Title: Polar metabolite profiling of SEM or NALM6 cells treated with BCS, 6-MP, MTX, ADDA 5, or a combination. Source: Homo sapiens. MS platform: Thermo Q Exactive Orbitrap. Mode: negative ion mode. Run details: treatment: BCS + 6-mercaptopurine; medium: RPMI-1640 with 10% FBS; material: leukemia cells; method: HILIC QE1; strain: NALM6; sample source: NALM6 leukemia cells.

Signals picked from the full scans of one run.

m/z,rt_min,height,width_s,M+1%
234.041,2.54,4.7e5,4,-
205.062,2.56,1.7e6,8,-
217.062,2.56,1.4e6,8,-
106.041,2.56,1.1e6,13,-
153.067,2.56,7.5e5,14,-
101.061,2.56,5.7e5,14,-
76.970,2.56,5.6e5,21,-
356.045,2.56,5.4e5,9,-
351.084,2.56,5.1e5,16,-
210.023,2.56,5.1e5,8,-
181.992,2.56,4.8e5,14,-
125.036,2.56,4.8e5,42,-
186.114,2.56,4.8e5,8,-
353.100,2.58,1.6e6,8,24
235.073,2.58,1.4e6,8,13
620.042,2.58,8.1e5,10,48
128.035,2.59,4.7e6,11,-
275.068,2.59,1.3e6,16,-
89.025,2.59,8.4e5,45,-
236.068,2.59,7.7e5,10,-
234.089,2.59,4.8e5,10,-
383.986,2.59,4.6e5,3,-
259.031,2.67,6.6e6,5,-
290.991,2.67,5.2e6,6,14
337.992,2.67,4.7e6,6,12
237.052,2.67,4.6e6,6,-
272.051,2.67,3.2e6,6,-
250.018,2.67,2.7e6,12,7
449.013,2.67,2.2e6,14,20
353.100,2.67,2.2e6,6,-
105.019,2.67,2.0e6,66,-
764.971,2.67,2.0e6,11,-
235.073,2.67,1.8e6,6,-
522.084,2.67,1.8e6,16,27
545.046,2.67,1.8e6,14,30
226.018,2.67,1.6e6,16,-
236.068,2.67,1.6e6,8,-
306.020,2.67,1.5e6,11,20
284.024,2.67,1.3e6,13,-
338.100,2.67,1.2e6,6,-
293.079,2.67,1.2e6,5,16
426.955,2.67,1.1e6,8,-
379.007,2.67,1.1e6,6,-
293.176,2.67,1.0e6,16,27
577.090,2.67,9.6e5,9,23
341.025,2.67,8.5e5,12,5
422.997,2.67,8.1e5,6,-
416.096,2.67,7.6e5,10,6
378.041,2.67,7.3e5,15,-
265.084,2.67,6.4e5,14,-
314.103,2.67,5.0e5,7,-
394.072,2.67,5.0e5,7,-
305.078,2.67,4.7e5,5,-
350.009,2.67,4.6e5,11,-
358.022,2.69,5.3e5,12,-
128.035,2.69,5.2e6,41,-
179.046,2.69,3.8e6,24,-
183.995,2.69,3.4e6,11,-
135.030,2.69,2.8e6,43,-
309.019,2.69,2.3e6,11,14
295.040,2.69,1.9e6,16,-
136.041,2.69,1.7e6,26,-
185.003,2.69,1.6e6,14,-
165.031,2.69,1.6e6,42,-
191.047,2.69,1.4e6,16,-
182.046,2.69,1.2e6,16,-
410.961,2.69,1.2e6,8,-
222.982,2.69,1.1e6,5,-
261.938,2.69,8.5e5,12,-
242.177,2.69,6.3e5,11,-
192.054,2.69,6.3e5,26,-
169.008,2.69,6.2e5,59,-
145.014,2.69,6.2e5,48,-
76.970,2.69,5.9e5,5,-
167.083,2.69,5.4e5,8,-
197.996,2.69,5.1e5,6,-
265.029,2.71,2.8e6,16,-
310.003,2.71,2.4e6,12,12
340.033,2.71,2.1e6,16,-
106.041,2.72,1.3e6,19,-
352.992,2.72,8.4e5,12,-
350.046,2.72,5.9e5,19,-
113.025,2.72,5.0e5,16,-
91.022,2.80,2.2e6,13,-
266.013,2.80,9.4e5,16,-
354.030,2.80,6.8e5,4,-
212.057,2.83,2.3e6,10,-
229.959,2.85,6.8e6,10,-
209.057,2.85,6.5e6,18,12
123.999,2.85,5.9e6,16,6
106.996,2.85,5.6e6,8,-
167.989,2.85,4.3e6,22,8
121.030,2.85,4.2e6,14,9
211.073,2.85,4.2e6,11,-
193.008,2.85,3.8e6,16,10
154.981,2.85,3.5e6,6,-
185.969,2.85,2.7e6,11,-
392.987,2.85,2.7e6,8,-
151.964,2.85,2.5e6,13,-
154.015,2.85,2.5e6,22,-
293.969,2.85,2.3e6,13,-
340.954,2.85,2.3e6,12,-
253.047,2.85,2.3e6,8,-
490.882,2.85,2.2e6,5,19
148.994,2.85,2.2e6,10,-
233.972,2.85,2.0e6,5,-
442.933,2.85,2.0e6,5,-
261.967,2.85,2.0e6,4,-
398.951,2.85,2.0e6,6,-
322.981,2.85,1.9e6,8,16
164.989,2.85,1.9e6,13,-
426.907,2.85,1.8e6,13,-
399.943,2.85,1.7e6,16,-
468.018,2.85,1.7e6,8,20
129.020,2.85,1.7e6,157,-
217.977,2.85,1.6e6,6,-
229.977,2.85,1.4e6,5,-
201.982,2.85,1.4e6,6,-
426.962,2.85,1.4e6,6,-
195.041,2.85,1.4e6,14,-
168.966,2.85,1.1e6,11,-
260.923,2.85,1.1e6,11,-
222.982,2.85,1.1e6,5,-
177.997,2.85,1.1e6,18,-
198.004,2.85,1.0e6,10,-
426.914,2.85,1.0e6,5,-
197.057,2.85,9.9e5,11,-
184.062,2.85,9.9e5,13,-
185.987,2.85,9.6e5,10,-
192.031,2.85,9.4e5,13,-
277.962,2.85,9.4e5,5,-
208.049,2.85,9.2e5,11,-
197.997,2.85,8.5e5,14,-
369.095,2.85,8.4e5,5,-
225.052,2.85,7.7e5,7,-
426.977,2.85,7.4e5,10,-
371.111,2.85,7.1e5,5,-
150.002,2.85,7.0e5,8,-
175.051,2.85,7.0e5,18,-
194.046,2.85,6.8e5,11,-
392.111,2.85,6.8e5,5,-
207.041,2.85,6.7e5,18,-
197.995,2.85,6.4e5,11,-
172.958,2.85,6.4e5,8,-
462.900,2.85,6.3e5,7,-
448.920,2.85,6.3e5,5,-
226.036,2.85,6.2e5,4,-
231.955,2.85,6.2e5,5,-
364.992,2.85,6.2e5,16,-
466.093,2.85,6.1e5,16,-
187.948,2.85,6.0e5,10,-
136.994,2.85,6.0e5,13,-
199.961,2.85,6.0e5,16,-
154.051,2.85,5.9e5,14,-
221.057,2.85,5.9e5,7,-
198.986,2.85,5.7e5,24,-
163.077,2.85,5.5e5,19,-
155.963,2.85,5.4e5,8,-
216.933,2.85,5.2e5,8,-
223.036,2.85,5.2e5,5,-
139.994,2.85,5.1e5,11,-
414.921,2.85,5.1e5,5,-
95.980,2.85,5.1e5,10,-
176.039,2.85,5.0e5,8,-
311.089,2.85,5.0e5,8,-
256.237,2.85,4.9e5,8,-
210.041,2.85,4.7e5,11,-
206.094,2.85,4.6e5,14,-
384.964,2.85,4.6e5,8,-
256.047,2.85,4.5e5,13,-
441.080,2.87,2.6e6,5,13
443.095,2.87,1.9e6,5,-
261.959,2.87,1.3e6,14,-
267.063,2.87,1.0e6,5,-
353.050,2.87,1.0e6,8,-
409.083,2.87,8.1e5,8,-
416.057,2.87,4.9e5,11,-
123.057,2.88,6.1e6,8,-
170.958,2.88,5.6e6,14,-
152.972,2.88,4.1e6,13,-
200.956,2.88,1.9e6,11,-
138.968,2.88,1.6e6,10,-
111.009,2.88,1.5e6,16,-
144.030,2.88,1.4e6,14,-
83.014,2.88,1.1e6,10,-
84.009,2.88,7.4e5,13,-
199.948,2.88,7.4e5,11,-
137.007,2.88,7.3e5,14,-
151.994,2.88,6.3e5,16,-
156.966,2.88,5.6e5,11,-
139.964,2.88,5.2e5,10,-
197.978,2.91,1.1e6,14,-
114.968,2.94,6.9e6,14,-
274.985,2.94,6.6e6,8,14
124.994,2.94,4.8e6,14,-
289.954,2.94,3.2e6,11,-
155.976,2.94,3.0e6,14,-
135.986,2.94,2.0e6,14,-
181.992,2.94,1.9e6,10,-
95.014,2.94,1.4e6,14,-
120.999,2.94,8.6e5,11,-
199.991,2.94,8.5e5,24,-
124.012,2.94,7.7e5,13,-
370.036,2.94,7.7e5,11,-
169.988,2.94,6.8e5,10,-
412.959,2.94,5.6e5,3,-
172.954,2.94,5.3e5,10,-
302.967,2.94,5.1e5,12,-
116.964,2.94,4.6e5,13,-
150.986,2.96,4.4e6,10,-
260.993,2.96,3.6e6,3,-
294.961,2.96,2.4e6,11,12
153.990,2.96,4.6e5,13,-
307.989,2.98,5.7e6,6,-
308.982,2.98,3.7e6,7,14
378.989,2.98,3.2e6,6,13
291.957,2.98,2.6e6,12,-
490.954,2.98,2.4e6,4,-
276.988,2.98,2.3e6,5,-
339.962,2.98,2.0e6,12,12
321.986,2.98,1.9e6,6,11
430.928,2.98,1.2e6,8,25
394.987,2.98,1.1e6,5,-
261.967,2.98,1.1e6,5,-
394.931,2.98,6.3e5,5,-
673.918,2.98,6.1e5,6,-
277.962,2.98,5.6e5,4,-
384.943,2.98,5.5e5,6,-
395.000,2.98,4.6e5,6,-
152.047,2.99,1.2e6,14,-
170.010,2.99,9.7e5,13,-
416.948,3.01,7.3e5,6,-
410.961,3.01,6.4e5,5,-
291.950,3.01,4.7e5,8,-
255.063,3.01,5.3e6,3,-
111.994,3.01,4.9e6,13,-
382.948,3.01,4.4e6,8,17
186.957,3.01,4.3e6,14,-
196.979,3.01,4.1e6,5,-
139.989,3.01,4.1e6,8,-
185.965,3.01,4.0e6,13,-
275.980,3.01,3.7e6,5,-
273.977,3.01,3.0e6,5,-
303.975,3.01,2.9e6,5,15
232.974,3.01,2.6e6,3,-
822.912,3.01,2.5e6,5,-
183.078,3.01,2.3e6,16,-
205.987,3.01,2.3e6,8,-
231.990,3.01,2.2e6,3,-
200.018,3.01,2.0e6,6,-
229.977,3.01,1.9e6,3,-
242.982,3.01,1.5e6,4,-
233.982,3.01,1.5e6,3,-
151.981,3.01,1.5e6,16,-
227.005,3.01,1.5e6,3,-
96.960,3.01,1.4e6,6,-
126.986,3.01,1.3e6,14,-
340.014,3.01,1.2e6,6,-
261.981,3.01,1.2e6,5,-
290.980,3.01,1.1e6,3,-
184.979,3.01,1.1e6,16,-
245.982,3.01,1.0e6,5,-
333.043,3.01,9.8e5,6,-
231.051,3.01,9.5e5,5,-
231.983,3.01,7.6e5,3,-
382.974,3.01,7.4e5,6,-
246.975,3.01,7.1e5,5,-
261.996,3.01,5.8e5,5,-
244.974,3.01,5.8e5,5,-
244.946,3.01,4.8e5,4,-
255.063,3.09,7.3e6,4,13
381.971,3.09,7.2e6,5,16
227.005,3.09,6.8e6,4,8
289.954,3.09,6.8e6,4,16
228.013,3.09,6.6e6,4,-
382.948,3.09,5.4e6,2,12
641.945,3.09,5.2e6,5,-
244.974,3.09,4.4e6,2,-
291.957,3.09,4.1e6,4,-
230.982,3.09,3.7e6,5,-
321.986,3.09,3.5e6,2,-
378.988,3.09,3.4e6,2,17
625.950,3.09,2.8e6,5,-
277.976,3.09,2.7e6,5,-
290.980,3.09,2.6e6,2,-
333.043,3.09,2.6e6,2,-
261.959,3.09,2.4e6,4,-
261.975,3.09,2.1e6,2,-
301.011,3.09,2.1e6,2,-
234.970,3.09,2.1e6,2,-
492.933,3.09,2.0e6,2,-
228.979,3.09,1.9e6,2,-
139.051,3.09,1.9e6,6,-
261.966,3.09,1.8e6,2,-
228.997,3.09,1.6e6,2,-
236.969,3.09,1.5e6,2,-
364.992,3.09,1.3e6,4,-
398.957,3.09,1.3e6,2,-
430.929,3.09,1.2e6,3,-
231.051,3.09,1.2e6,2,-
255.234,3.09,1.2e6,4,-
278.984,3.09,1.1e6,2,-
237.052,3.09,1.1e6,2,-
443.095,3.09,9.5e5,3,-
101.025,3.09,9.4e5,51,-
287.997,3.09,9.4e5,2,-
380.057,3.09,9.2e5,3,-
256.975,3.09,9.0e5,2,-
226.010,3.09,8.9e5,2,-
302.967,3.09,8.9e5,2,-
277.962,3.09,8.8e5,2,-
247.978,3.09,8.6e5,2,-
370.036,3.09,8.4e5,3,-
441.079,3.09,7.7e5,3,-
367.006,3.09,6.6e5,2,-
437.049,3.09,5.6e5,3,-
267.063,3.09,5.4e5,3,-
371.111,3.09,5.4e5,8,-
468.018,3.09,5.4e5,3,-
256.047,3.09,5.3e5,3,-
379.007,3.09,4.8e5,3,-
333.043,3.17,2.6e6,7,-
378.988,3.17,2.5e6,7,-
255.234,3.17,1.6e6,4,-
229.016,3.17,1.4e6,10,-
364.992,3.17,1.4e6,8,-
287.997,3.17,1.3e6,5,-
241.974,3.17,1.1e6,7,-
430.928,3.17,1.0e6,5,-
242.005,3.17,9.9e5,6,-
91.727,3.17,9.6e5,6,-
468.018,3.17,7.6e5,5,-
345.001,3.17,6.3e5,7,-
244.974,3.19,7.2e6,6,-
230.982,3.19,6.9e6,5,-
625.950,3.19,6.8e6,3,22
289.954,3.19,5.7e6,6,-
255.063,3.19,5.6e6,5,-
382.948,3.19,3.8e6,7,-
294.961,3.19,3.0e6,14,11
321.985,3.19,2.9e6,8,-
290.980,3.19,2.8e6,5,-
291.957,3.19,2.8e6,7,-
260.969,3.19,2.3e6,6,-
416.948,3.19,2.2e6,5,-
492.933,3.19,2.1e6,5,-
436.046,3.19,1.7e6,5,-
398.957,3.19,1.5e6,5,-
302.967,3.19,9.9e5,8,-
460.961,3.19,9.5e5,8,-
261.660,3.19,9.1e5,6,-
291.949,3.19,7.9e5,3,-
364.062,3.19,6.8e5,3,-
335.947,3.19,5.0e5,7,-
156.959,3.20,3.9e6,6,-
822.910,3.20,3.8e6,6,-
153.007,3.20,3.7e6,14,-
167.005,3.20,3.5e6,5,-
200.956,3.20,3.4e6,5,-
138.969,3.20,3.3e6,6,-
261.975,3.20,3.2e6,5,-
123.986,3.20,3.0e6,14,-
335.017,3.20,2.8e6,5,-
812.920,3.20,2.7e6,6,-
126.986,3.20,2.7e6,22,-
208.974,3.20,2.6e6,5,-
225.997,3.20,2.4e6,6,-
92.014,3.20,2.0e6,10,-
144.959,3.20,1.8e6,6,-
176.984,3.20,1.8e6,5,-
94.996,3.20,1.5e6,8,-
109.983,3.20,1.4e6,5,-
170.980,3.20,1.4e6,5,-
199.948,3.20,1.4e6,5,-
143.967,3.20,1.2e6,6,-
395.174,3.20,1.0e6,11,-
88.004,3.20,1.0e6,8,-
286.972,3.20,7.9e5,4,-
237.052,3.20,7.6e5,8,-
237.977,3.20,7.2e5,4,-
246.970,3.20,6.7e5,7,-
293.954,3.20,6.6e5,6,-
79.019,3.20,6.3e5,8,-
244.008,3.20,5.2e5,11,-
278.999,3.20,5.1e5,11,-
229.977,3.23,3.0e6,10,-
257.869,3.23,2.4e6,6,-
181.062,3.23,9.4e5,8,-
247.968,3.23,7.3e5,12,-
256.048,3.23,5.7e5,6,-
182.010,3.25,7.0e6,179,-
307.009,3.28,8.9e5,15,-
135.986,3.31,7.1e6,22,-
319.970,3.31,6.3e6,3,-
106.996,3.31,6.0e6,14,-
150.986,3.31,5.0e6,8,-
275.973,3.31,4.8e6,4,-
255.063,3.31,4.8e6,4,-
277.976,3.31,4.5e6,4,-
274.985,3.31,4.4e6,5,-
